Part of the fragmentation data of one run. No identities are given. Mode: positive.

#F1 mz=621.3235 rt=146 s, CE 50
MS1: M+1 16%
M (10–50 %): 108.133 110.071 459.071. S (> 50 %): 251.152 410.691 94.905.

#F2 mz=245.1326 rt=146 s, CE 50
W (≤ 10 %): 132.102 69.070 228.413. S (> 50 %): 86.096.

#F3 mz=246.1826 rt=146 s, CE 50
W (≤ 10 %): 133.105 69.070 70.073 132.102. S (> 50 %): 86.096 87.100.

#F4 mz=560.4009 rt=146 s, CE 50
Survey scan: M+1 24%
M (10–50 %): 86.097 164.993. S (> 50 %): 70.065 72.081.

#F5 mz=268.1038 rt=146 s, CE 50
W (≤ 10 %): 57.070 156.076 57.033 119.036 73.028 83.060 222.126 149.946. M (10–50 %): 110.071. S (> 50 %): 136.062.

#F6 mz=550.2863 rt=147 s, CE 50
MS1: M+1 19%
W (≤ 10 %): 159.836 94.924 121.150. M (10–50 %): 245.187 271.763. S (> 50 %): 86.096.

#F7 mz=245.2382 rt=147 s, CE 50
W (≤ 10 %): 228.418 132.102 69.070. S (> 50 %): 86.096.

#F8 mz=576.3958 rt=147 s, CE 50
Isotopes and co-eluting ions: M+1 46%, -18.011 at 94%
M (10–50 %): 173.130 436.192 365.965 235.101 258.741 70.065 130.068. S (> 50 %): 86.096.

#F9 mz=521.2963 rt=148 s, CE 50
M (10–50 %): 97.815 175.695 100.345 118.340 302.862. S (> 50 %): 228.416.

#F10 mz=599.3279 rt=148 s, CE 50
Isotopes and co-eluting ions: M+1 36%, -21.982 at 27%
M (10–50 %): 228.454 116.070 83.283 586.358 331.574 88.358 166.288 63.485 228.353. S (> 50 %): 70.065 228.413.

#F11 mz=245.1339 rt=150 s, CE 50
W (≤ 10 %): 69.070 132.102. S (> 50 %): 86.096.

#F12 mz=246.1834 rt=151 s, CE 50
W (≤ 10 %): 69.070 70.073 132.102 133.105. S (> 50 %): 86.096 87.100.

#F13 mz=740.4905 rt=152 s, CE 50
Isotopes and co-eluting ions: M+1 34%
W (≤ 10 %): 140.869 524.935 177.198. M (10–50 %): 217.155 296.196 199.145 106.031. S (> 50 %): 169.133 197.128.

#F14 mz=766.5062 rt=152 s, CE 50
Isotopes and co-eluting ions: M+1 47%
S (> 50 %): 229.154 86.096 398.059 343.134 512.666 185.051 681.450 326.204.

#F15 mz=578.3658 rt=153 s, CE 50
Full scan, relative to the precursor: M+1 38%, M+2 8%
S (> 50 %): 70.065 86.096 555.050 310.242 110.070 189.039 70.078.

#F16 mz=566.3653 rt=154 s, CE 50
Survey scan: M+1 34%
M (10–50 %): 73.230 70.106 103.106 143.445. S (> 50 %): 228.406 130.615 374.579 104.944 481.602.

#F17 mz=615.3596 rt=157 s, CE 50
W (≤ 10 %): 184.136 255.984. M (10–50 %): 70.065. S (> 50 %): 86.096.

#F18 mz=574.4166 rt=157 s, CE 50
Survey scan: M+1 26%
M (10–50 %): 72.081 169.812 545.664 376.352 525.681. S (> 50 %): 86.096.

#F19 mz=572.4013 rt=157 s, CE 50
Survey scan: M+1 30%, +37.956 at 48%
M (10–50 %): 86.096 70.065 466.800 69.763 72.638 98.662 122.778. S (> 50 %): 228.418.

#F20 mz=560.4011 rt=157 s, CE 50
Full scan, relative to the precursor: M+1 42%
W (≤ 10 %): 86.097. M (10–50 %): 228.394 70.065 72.081. S (> 50 %): 228.427.

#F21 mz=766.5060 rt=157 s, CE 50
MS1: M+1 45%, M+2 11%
M (10–50 %): 629.987 479.426 471.426 180.864. S (> 50 %): 229.155 326.207 246.104.

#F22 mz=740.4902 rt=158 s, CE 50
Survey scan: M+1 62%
W (≤ 10 %): 118.127. M (10–50 %): 413.275 296.198 217.153. S (> 50 %): 169.134 197.128.

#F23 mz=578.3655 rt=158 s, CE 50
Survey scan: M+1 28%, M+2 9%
S (> 50 %): 70.065 86.096 318.192 436.655 92.943.

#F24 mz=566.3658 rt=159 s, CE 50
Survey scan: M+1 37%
S (> 50 %): 228.423 129.175 303.609 388.322 127.971.

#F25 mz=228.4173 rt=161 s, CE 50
W (≤ 10 %): 86.096 72.081 84.044 116.071 183.149. S (> 50 %): 70.065.

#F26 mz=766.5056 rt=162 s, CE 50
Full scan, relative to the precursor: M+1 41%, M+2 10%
M (10–50 %): 183.150 211.143 86.096 510.218 350.200 466.335 103.917. S (> 50 %): 326.208 229.154.

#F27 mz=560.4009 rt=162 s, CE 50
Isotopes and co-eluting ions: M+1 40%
M (10–50 %): 72.081 86.097 286.796. S (> 50 %): 70.065.

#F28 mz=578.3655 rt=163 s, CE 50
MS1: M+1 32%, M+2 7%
M (10–50 %): 95.119 263.107 105.024 143.863. S (> 50 %): 70.065 86.096.

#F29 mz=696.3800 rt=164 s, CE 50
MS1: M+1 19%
S (> 50 %): 120.952 683.374 262.949 169.134 100.061.

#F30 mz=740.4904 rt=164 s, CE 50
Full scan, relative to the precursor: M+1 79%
M (10–50 %): 169.134 197.130 94.058 228.339 228.580 179.372 135.331 141.391. S (> 50 %): 228.397 228.446.

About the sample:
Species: Escherichia coli
Instrument: Thermo Orbitrap Exploris 240
Run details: dose: 4x MIC; material: culture supernatant; strain: clinical isolate; time: 2 h
Title: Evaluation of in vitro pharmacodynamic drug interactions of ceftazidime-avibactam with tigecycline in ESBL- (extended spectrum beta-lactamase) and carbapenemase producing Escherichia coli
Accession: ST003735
